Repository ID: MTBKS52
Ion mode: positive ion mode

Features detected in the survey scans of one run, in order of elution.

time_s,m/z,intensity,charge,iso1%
1016,584.605,3.3e1,-,-
1016,656.608,3.1e1,-,-
1016,573.509,2.7e1,-,-
1016,362.926,2.6e1,-,-
1016,103.956,1.5e1,-,-
1016,569.457,1.4e1,-,-
1017,678.691,3.7e1,-,-
1017,688.659,3.4e1,-,-
1017,642.594,3.1e1,-,-
1017,718.723,2.3e1,-,-
1017,519.468,1.5e1,-,-
1017,530.464,1.2e1,-,-
1017,440.953,1.0e1,-,-
1017,158.967,4.6e1,-,-
1017,631.597,2.6e1,-,-
1017,514.532,1.7e1,-,-
1017,197.978,1.3e1,-,-
1018,565.548,4.1e1,-,-
1018,680.679,3.3e1,-,-
1018,146.983,2.3e1,-,-
1018,640.573,2.2e1,-,-
1018,149.933,1.1e1,-,-
1018,657.615,1.8e1,-,-
1018,566.877,1.6e1,-,-
1018,504.451,1.2e1,-,-
1019,660.644,4.9e1,-,-
1019,512.514,2.7e1,-,-
1019,693.707,2.4e1,-,-
1019,653.560,1.7e1,-,-
1019,149.026,1.3e1,-,-
1019,209.160,1.3e1,-,-
1019,268.262,1.2e1,-,-
1020,443.335,2.9e1,-,-
1020,303.307,2.7e1,-,-
1020,193.160,2.6e1,-,-
1020,284.185,2.5e1,-,-
1020,655.598,1.6e1,-,-
1020,644.599,4.1e1,-,-
1020,698.665,3.6e1,-,-
1020,575.413,1.7e1,-,-
1021,649.646,3.6e1,-,-
1021,822.534,1.4e1,-,-
1021,631.588,4.2e1,-,-
1021,531.397,3.5e1,-,-
1021,393.303,3.1e1,-,-
1021,779.491,1.5e1,-,-
1022,591.565,4.1e1,-,-
1022,571.479,2.9e1,-,-
1022,559.495,2.3e1,-,-
1022,683.626,1.7e1,-,-
1022,744.715,1.5e1,-,-
1022,112.088,1.1e1,-,-
1022,555.565,2.9e1,-,-
1022,659.616,2.7e1,-,-
1022,523.505,2.4e1,-,-
1022,508.939,1.9e1,-,-
1022,758.766,1.3e1,-,-
1023,560.515,4.4e1,-,-
1023,621.615,3.7e1,-,-
1023,712.678,2.9e1,-,-
1023,215.123,2.8e1,-,-
1023,756.722,2.0e1,-,-
1023,124.088,1.5e1,-,-
1023,510.388,1.0e1,-,-
1023,603.558,5.0e1,-,-
1023,647.624,5.0e1,-,-
1023,656.613,4.4e1,-,-
1023,574.527,4.1e1,-,-
1023,716.701,3.7e1,-,-
1023,668.615,3.6e1,-,-
1023,663.657,3.3e1,-,-
1023,689.671,2.9e1,-,-
1023,613.546,2.8e1,-,-
1023,597.497,2.6e1,-,-
1023,509.483,2.5e1,-,-
1023,401.935,2.2e1,-,-
1023,331.211,1.6e1,-,-
1023,780.724,1.4e1,-,-
1024,538.528,5.2e1,-,-
1024,524.518,4.5e1,-,-
1024,229.139,3.4e1,-,-
1024,537.515,3.2e1,-,-
1024,547.495,3.0e1,-,-
1024,657.608,2.7e1,-,-
1024,639.659,2.5e1,-,-
1024,707.715,2.5e1,-,-
1024,494.458,2.4e1,-,-
1024,259.153,1.7e1,-,-
1024,526.428,1.0e1,-,-
1024,491.419,1.0e1,-,-
1024,704.690,4.3e1,-,-
1024,487.362,3.4e1,-,-
1024,563.532,3.3e1,-,-
1024,498.502,2.7e1,-,-
1024,532.474,2.7e1,-,-
1024,368.385,2.4e1,-,-
1024,482.476,2.0e1,-,-
1024,635.480,1.5e1,-,-
1025,704.701,4.4e1,-,-
1025,666.675,4.2e1,-,-
